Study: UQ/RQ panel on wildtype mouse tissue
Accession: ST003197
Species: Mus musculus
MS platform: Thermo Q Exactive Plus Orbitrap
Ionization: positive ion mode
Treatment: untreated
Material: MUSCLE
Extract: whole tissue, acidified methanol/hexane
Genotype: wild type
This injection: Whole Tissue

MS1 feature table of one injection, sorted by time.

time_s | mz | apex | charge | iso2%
471 | 971.742 | 2.9e4 | 1 | -
471 | 957.703 | 2.8e4 | - | -
471 | 766.524 | 2.7e4 | - | -
471 | 666.466 | 2.6e4 | - | -
471 | 825.591 | 2.6e4 | - | -
471 | 789.595 | 2.5e4 | - | -
471 | 661.442 | 2.5e4 | - | -
471 | 786.591 | 2.5e4 | - | -
471 | 635.436 | 2.5e4 | - | -
471 | 796.643 | 2.4e4 | - | -
471 | 748.538 | 2.4e4 | - | -
471 | 800.581 | 2.3e4 | - | -
471 | 900.683 | 2.3e4 | - | -
471 | 674.488 | 2.3e4 | - | -
471 | 975.751 | 2.3e4 | - | -
471 | 860.708 | 2.1e4 | - | -
471 | 958.718 | 2.1e4 | - | -
471 | 646.624 | 2.1e4 | - | -
471 | 879.604 | 5.6e4 | - | -
471 | 798.677 | 2.3e4 | - | -
472 | 861.613 | 2.7e4 | 1 | -
472 | 803.614 | 2.6e4 | - | -
472 | 600.472 | 2.4e4 | - | -
472 | 890.806 | 2.1e4 | - | -
472 | 901.689 | 3.4e4 | - | -
472 | 783.612 | 2.5e4 | - | -
473 | 683.446 | 2.3e4 | - | -
474 | 797.553 | 2.3e4 | - | -
475 | 792.566 | 2.7e4 | - | -
475 | 977.708 | 2.0e4 | - | -
477 | 815.650 | 3.2e4 | - | -
477 | 811.575 | 3.0e4 | - | -
477 | 827.587 | 2.8e4 | - | -
477 | 796.665 | 2.6e4 | - | -
477 | 675.494 | 2.7e4 | - | -
477 | 961.711 | 2.3e4 | - | -
477 | 789.602 | 2.1e4 | - | -
478 | 899.738 | 5.0e4 | - | -
478 | 872.751 | 4.8e4 | - | -
478 | 839.660 | 4.5e4 | - | -
478 | 836.568 | 2.8e4 | - | -
478 | 973.742 | 2.0e4 | - | -
479 | 947.734 | 3.7e4 | - | -
479 | 797.565 | 2.2e4 | - | -
480 | 809.568 | 2.7e4 | - | -
480 | 619.437 | 4.3e4 | - | -
480 | 843.717 | 3.1e4 | - | -
480 | 900.686 | 2.8e4 | - | -
480 | 965.724 | 2.8e4 | - | -
480 | 864.619 | 2.7e4 | - | -
480 | 707.479 | 2.6e4 | - | -
480 | 655.481 | 2.1e4 | - | -
480 | 703.507 | 2.1e4 | - | -
481 | 906.662 | 4.6e4 | - | -
481 | 967.685 | 3.2e4 | - | -
481 | 659.531 | 2.6e4 | - | -
481 | 821.612 | 2.5e4 | - | -
481 | 853.595 | 2.1e4 | 1 | -
481 | 815.642 | 2.7e4 | - | -
481 | 888.750 | 2.7e4 | - | -
481 | 672.536 | 2.4e4 | - | -
481 | 604.618 | 2.1e4 | - | -
481 | 635.457 | 2.3e4 | - | -
482 | 727.457 | 2.2e4 | - | -
482 | 788.600 | 3.1e4 | - | -
482 | 793.570 | 2.7e4 | - | -
482 | 815.655 | 2.7e4 | - | -
482 | 721.492 | 2.3e4 | - | -
482 | 749.531 | 2.2e4 | - | -
482 | 748.542 | 2.1e4 | - | -
482 | 723.502 | 2.1e4 | - | -
482 | 675.505 | 3.2e4 | - | -
482 | 916.691 | 4.8e4 | - | -
482 | 811.580 | 4.0e4 | - | -
482 | 671.471 | 3.7e4 | - | -
482 | 843.693 | 3.7e4 | - | -
482 | 861.619 | 2.9e4 | - | -
482 | 699.395 | 2.5e4 | - | -
482 | 830.628 | 2.4e4 | - | -
482 | 674.497 | 2.3e4 | - | -
482 | 672.536 | 2.3e4 | - | -
482 | 666.457 | 2.2e4 | - | -
482 | 637.393 | 2.1e4 | - | -
483 | 701.412 | 4.9e4 | 1 | -
483 | 952.709 | 3.4e4 | - | -
483 | 942.713 | 2.8e4 | - | -
483 | 838.610 | 2.6e4 | - | -
483 | 675.495 | 2.4e4 | - | -
483 | 683.445 | 2.4e4 | - | -
483 | 902.678 | 2.3e4 | - | -
483 | 861.625 | 2.2e4 | - | -
483 | 809.561 | 2.4e4 | 1 | -
483 | 970.737 | 2.2e4 | - | -
483 | 635.440 | 2.1e4 | - | -
483 | 961.720 | 2.6e4 | - | -
483 | 798.654 | 2.1e4 | - | -
484 | 600.478 | 2.1e4 | - | -
484 | 916.682 | 4.2e4 | - | -
484 | 872.757 | 4.0e4 | - | -
484 | 843.717 | 3.9e4 | - | -
484 | 888.763 | 3.7e4 | - | -
484 | 861.613 | 3.3e4 | 1 | -
484 | 928.188 | 3.2e4 | - | -
484 | 853.601 | 2.6e4 | - | -
484 | 761.581 | 2.4e4 | - | -
484 | 640.584 | 2.3e4 | - | -
484 | 661.447 | 2.2e4 | - | -
484 | 631.469 | 2.1e4 | - | -
484 | 813.613 | 4.9e4 | - | -
484 | 843.689 | 3.9e4 | - | -
484 | 679.476 | 3.9e4 | - | -
484 | 954.737 | 3.3e4 | - | -
484 | 864.624 | 2.7e4 | - | -
484 | 971.736 | 2.4e4 | 1 | -
484 | 833.592 | 2.3e4 | - | -
484 | 639.346 | 2.2e4 | - | -
484 | 704.514 | 2.1e4 | - | -
484 | 727.465 | 2.1e4 | - | -
484 | 762.563 | 2.0e4 | - | -
484 | 967.702 | 3.0e4 | - | -
484 | 970.724 | 2.4e4 | - | -
484 | 904.645 | 2.3e4 | - | -
484 | 672.518 | 2.1e4 | - | -
484 | 651.449 | 2.1e4 | - | -
484 | 735.527 | 2.1e4 | - | -
484 | 860.691 | 2.1e4 | - | -
485 | 872.745 | 4.3e4 | - | -
485 | 953.723 | 5.2e4 | - | -
485 | 701.400 | 4.9e4 | 1 | -
485 | 947.719 | 4.6e4 | - | -
485 | 645.454 | 4.2e4 | - | -
485 | 955.725 | 3.6e4 | - | -
485 | 965.713 | 3.5e4 | - | -
485 | 774.564 | 3.3e4 | - | -
485 | 797.567 | 3.1e4 | - | -
485 | 755.563 | 2.9e4 | 1 | -
485 | 821.608 | 2.6e4 | - | -
485 | 733.550 | 2.6e4 | - | -
485 | 851.595 | 2.6e4 | - | -
485 | 900.684 | 2.5e4 | - | -
485 | 683.441 | 2.5e4 | - | -
485 | 971.751 | 2.4e4 | - | -
485 | 853.725 | 2.4e4 | - | -
485 | 786.591 | 2.4e4 | - | -
485 | 689.505 | 2.2e4 | 1 | -
485 | 789.606 | 2.2e4 | - | -
485 | 855.644 | 5.4e4 | - | -
485 | 839.662 | 5.2e4 | - | -
485 | 649.447 | 4.7e4 | - | -
485 | 814.642 | 3.7e4 | 1 | -
485 | 942.730 | 3.6e4 | - | -
485 | 946.727 | 3.5e4 | - | -
485 | 817.605 | 3.5e4 | - | -
485 | 963.723 | 3.5e4 | - | -
485 | 950.679 | 3.3e4 | - | -
485 | 793.564 | 3.1e4 | - | -
485 | 930.671 | 3.0e4 | - | -
485 | 800.572 | 3.0e4 | - | -
485 | 929.185 | 3.0e4 | - | -
485 | 693.467 | 2.9e4 | 1 | 46
485 | 836.572 | 2.9e4 | - | -
485 | 683.449 | 2.8e4 | - | -
485 | 727.456 | 2.5e4 | - | -
485 | 659.531 | 2.4e4 | - | -
485 | 798.668 | 2.4e4 | - | -
485 | 846.622 | 2.4e4 | - | -
485 | 973.747 | 2.3e4 | - | -
485 | 831.627 | 2.2e4 | - | -
485 | 749.530 | 2.1e4 | 1 | -
485 | 811.582 | 4.2e4 | - | -
485 | 927.187 | 3.4e4 | - | -
485 | 888.747 | 3.4e4 | - | -
485 | 605.405 | 3.3e4 | 1 | 45
485 | 783.614 | 2.9e4 | - | -
485 | 957.713 | 2.8e4 | - | -
485 | 879.756 | 2.8e4 | - | -
485 | 758.589 | 2.8e4 | - | -
485 | 699.412 | 2.7e4 | - | -
485 | 706.496 | 2.6e4 | - | -
485 | 705.510 | 2.4e4 | - | -
485 | 769.605 | 2.3e4 | - | -
485 | 795.614 | 2.2e4 | - | -
485 | 672.535 | 2.3e4 | - | -
485 | 901.695 | 3.5e4 | - | -
485 | 968.716 | 2.1e4 | - | -
485 | 707.479 | 2.3e4 | - | -
486 | 761.571 | 2.2e4 | - | -
486 | 927.711 | 5.5e4 | - | -
486 | 707.491 | 2.1e4 | - | -
487 | 691.498 | 2.1e4 | - | -
487 | 953.724 | 4.2e4 | 1 | -
487 | 839.670 | 3.7e4 | - | -
487 | 755.553 | 2.4e4 | - | -
487 | 683.443 | 2.3e4 | - | -
487 | 973.743 | 2.3e4 | 1 | -
487 | 899.730 | 5.2e4 | - | -
487 | 952.787 | 4.0e4 | - | -
487 | 757.469 | 3.9e4 | 1 | -
487 | 701.412 | 3.8e4 | - | -
487 | 629.479 | 3.3e4 | - | -
487 | 658.515 | 2.8e4 | - | -
487 | 774.574 | 2.7e4 | - | -
487 | 830.635 | 2.4e4 | 1 | -
487 | 971.748 | 2.3e4 | - | -
487 | 659.515 | 2.1e4 | - | -
487 | 693.471 | 3.0e4 | - | -
487 | 812.633 | 2.2e4 | - | -
487 | 786.587 | 2.2e4 | - | -
488 | 658.512 | 2.9e4 | - | -
488 | 837.587 | 3.7e4 | - | -
488 | 967.719 | 3.2e4 | - | -
488 | 880.636 | 2.8e4 | - | -
488 | 707.492 | 2.2e4 | - | -
488 | 947.718 | 3.3e4 | - | -
488 | 942.720 | 3.0e4 | - | -
488 | 727.463 | 2.7e4 | - | -
488 | 659.532 | 2.1e4 | - | -
488 | 899.718 | 5.2e4 | - | -
488 | 901.675 | 3.6e4 | - | -
488 | 702.415 | 2.2e4 | - | -
488 | 807.555 | 2.1e4 | - | -
488 | 951.755 | 5.6e4 | - | -
488 | 929.680 | 4.5e4 | - | -
488 | 843.693 | 3.4e4 | - | -
488 | 963.727 | 3.4e4 | 1 | -
488 | 888.745 | 3.3e4 | - | -
488 | 631.547 | 2.6e4 | - | -
488 | 970.741 | 2.5e4 | - | -
488 | 769.601 | 2.2e4 | - | -
488 | 723.500 | 2.2e4 | - | -
488 | 674.491 | 2.1e4 | - | -
489 | 815.638 | 2.4e4 | - | -
489 | 783.582 | 2.1e4 | - | -
489 | 809.560 | 2.0e4 | - | -
489 | 872.757 | 4.3e4 | 1 | -
489 | 707.480 | 2.2e4 | - | -
489 | 751.505 | 2.0e4 | - | -
489 | 672.532 | 2.3e4 | - | -
489 | 737.547 | 2.3e4 | - | -
489 | 851.574 | 2.5e4 | - | -
490 | 757.446 | 4.4e4 | - | -
490 | 793.557 | 2.8e4 | - | -
490 | 828.615 | 2.2e4 | - | -
490 | 699.409 | 2.6e4 | - | -
490 | 786.590 | 2.6e4 | - | -
490 | 792.552 | 2.5e4 | - | -
490 | 797.568 | 2.5e4 | - | -
490 | 701.401 | 4.3e4 | - | -
490 | 946.726 | 3.4e4 | - | -
490 | 965.709 | 3.3e4 | - | -
490 | 888.745 | 3.0e4 | - | -
490 | 825.590 | 2.9e4 | 1 | 102
490 | 629.481 | 2.8e4 | 1 | -
490 | 847.621 | 2.8e4 | - | -
490 | 796.664 | 2.7e4 | - | -
490 | 970.742 | 2.3e4 | - | -
490 | 687.532 | 2.3e4 | - | -
490 | 716.560 | 2.3e4 | - | -
490 | 659.514 | 2.2e4 | - | -
490 | 646.458 | 2.1e4 | - | -
490 | 693.467 | 3.2e4 | 1 | -
490 | 755.564 | 2.4e4 | - | -
490 | 753.503 | 2.2e4 | - | -
491 | 947.724 | 3.5e4 | - | -
491 | 853.725 | 2.3e4 | - | -
491 | 877.618 | 2.1e4 | - | -
491 | 872.761 | 3.9e4 | - | -
491 | 971.739 | 2.4e4 | - | -
491 | 874.781 | 2.0e4 | - | -
491 | 840.663 | 3.4e4 | - | -
491 | 961.709 | 3.2e4 | - | -
491 | 661.438 | 2.3e4 | - | -
491 | 977.763 | 2.1e4 | - | -
491 | 813.611 | 4.7e4 | - | -
491 | 701.412 | 4.4e4 | - | -
491 | 903.640 | 3.9e4 | - | -
491 | 965.720 | 3.6e4 | - | -
491 | 969.733 | 3.6e4 | - | -
491 | 901.675 | 3.5e4 | - | -
491 | 967.722 | 3.4e4 | - | -
491 | 825.580 | 3.1e4 | - | -
491 | 605.405 | 3.1e4 | 1 | 49
491 | 707.482 | 2.9e4 | - | -
491 | 639.411 | 2.8e4 | - | -
491 | 771.605 | 2.8e4 | - | -
491 | 631.469 | 2.4e4 | - | -
491 | 862.610 | 2.4e4 | - | -
491 | 706.484 | 2.3e4 | - | -
491 | 674.498 | 2.2e4 | - | -
491 | 761.578 | 2.2e4 | - | -
491 | 799.577 | 5.3e4 | - | -
491 | 929.677 | 5.0e4 | - | -
491 | 619.437 | 4.7e4 | - | -
491 | 785.576 | 4.4e4 | 1 | -
491 | 631.625 | 4.0e4 | - | -
491 | 890.653 | 3.8e4 | - | -
491 | 788.601 | 3.3e4 | - | -
491 | 963.719 | 2.9e4 | 1 | -
491 | 733.549 | 2.3e4 | 1 | -
491 | 800.569 | 2.3e4 | - | -
491 | 745.523 | 2.3e4 | - | -
491 | 777.568 | 2.2e4 | - | -
491 | 830.645 | 2.1e4 | - | -
491 | 691.493 | 2.1e4 | - | -
491 | 848.631 | 2.0e4 | - | -
492 | 949.685 | 5.3e4 | - | -
492 | 953.723 | 5.1e4 | 1 | -
492 | 811.580 | 4.5e4 | - | -
492 | 757.469 | 4.4e4 | - | -
492 | 843.686 | 3.9e4 | - | -
492 | 827.601 | 3.5e4 | - | -
492 | 967.705 | 3.2e4 | - | -
492 | 812.636 | 2.7e4 | - | -
492 | 815.650 | 2.6e4 | - | -
492 | 755.560 | 2.6e4 | 1 | -
492 | 956.742 | 2.3e4 | - | -
492 | 721.492 | 2.3e4 | - | -
492 | 831.627 | 2.2e4 | - | -
492 | 966.737 | 2.1e4 | - | -
492 | 666.456 | 2.1e4 | - | -
492 | 702.532 | 2.1e4 | - | -
492 | 904.828 | 4.0e4 | - | -
492 | 813.620 | 4.6e4 | - | -
492 | 947.707 | 4.2e4 | - | -
492 | 950.679 | 3.9e4 | - | -
492 | 942.736 | 3.8e4 | - | -
492 | 861.618 | 3.6e4 | - | -
492 | 902.686 | 3.6e4 | - | -
492 | 648.465 | 3.3e4 | - | -
492 | 812.635 | 2.5e4 | - | -
492 | 727.465 | 2.5e4 | - | -
492 | 771.606 | 2.4e4 | - | -
492 | 784.611 | 2.3e4 | - | -
492 | 828.609 | 2.1e4 | - | -
493 | 929.684 | 5.3e4 | - | -
493 | 799.570 | 5.2e4 | 1 | -
493 | 605.410 | 4.0e4 | - | -
493 | 658.506 | 2.9e4 | - | -
493 | 959.713 | 2.9e4 | - | -
493 | 793.570 | 2.8e4 | - | -
493 | 797.548 | 2.5e4 | - | -
493 | 815.638 | 2.5e4 | 1 | -
493 | 758.470 | 2.1e4 | - | -
493 | 839.666 | 5.1e4 | 1 | -
493 | 837.591 | 3.7e4 | - | -
493 | 704.512 | 2.1e4 | - | -
493 | 677.477 | 4.4e4 | - | -
493 | 605.538 | 3.5e4 | - | -
493 | 965.729 | 3.0e4 | - | -
493 | 655.489 | 3.0e4 | - | -
493 | 623.376 | 2.5e4 | - | -
493 | 849.603 | 2.3e4 | - | -
493 | 879.603 | 5.6e4 | - | -
493 | 679.480 | 5.4e4 | - | -
493 | 947.720 | 4.0e4 | 1 | -
493 | 683.447 | 3.5e4 | - | -
493 | 675.507 | 3.4e4 | - | -
493 | 699.396 | 3.3e4 | - | -
493 | 758.590 | 2.8e4 | - | -
493 | 655.475 | 2.8e4 | - | -
493 | 821.607 | 2.7e4 | - | -
493 | 731.409 | 2.6e4 | - | -
493 | 825.582 | 2.5e4 | - | -
493 | 639.346 | 2.5e4 | 1 | -
493 | 968.725 | 2.5e4 | - | -
493 | 705.507 | 2.4e4 | - | -
493 | 798.673 | 2.3e4 | - | -
493 | 681.490 | 4.2e4 | - | -
493 | 845.620 | 3.6e4 | 1 | -
493 | 942.728 | 3.6e4 | - | -
493 | 777.574 | 2.2e4 | - | -
493 | 831.642 | 2.1e4 | 1 | -
493 | 888.750 | 3.1e4 | - | -
493 | 796.664 | 2.7e4 | - | -
493 | 833.592 | 2.7e4 | 1 | -
493 | 683.436 | 2.6e4 | - | -
493 | 795.618 | 2.4e4 | - | -
493 | 789.607 | 2.3e4 | - | -
493 | 810.545 | 2.1e4 | - | -
493 | 701.400 | 5.2e4 | - | -
493 | 949.674 | 4.7e4 | - | -
493 | 840.682 | 3.9e4 | - | -
493 | 817.604 | 3.6e4 | - | -
493 | 843.695 | 3.3e4 | - | -
493 | 629.618 | 3.2e4 | - | -
493 | 955.725 | 3.2e4 | - | -
493 | 639.431 | 3.2e4 | - | -
493 | 851.581 | 3.1e4 | - | -
493 | 967.704 | 2.9e4 | - | -
493 | 766.523 | 2.9e4 | - | -
493 | 853.591 | 2.9e4 | - | -
493 | 796.642 | 2.4e4 | - | -
494 | 650.446 | 2.1e4 | - | -
494 | 965.718 | 2.7e4 | - | -
494 | 783.613 | 2.6e4 | - | -
495 | 815.637 | 2.7e4 | - | -
495 | 959.707 | 2.4e4 | - | -
495 | 843.689 | 3.0e4 | - | -
495 | 838.608 | 2.3e4 | - | -
495 | 753.495 | 2.9e4 | - | -
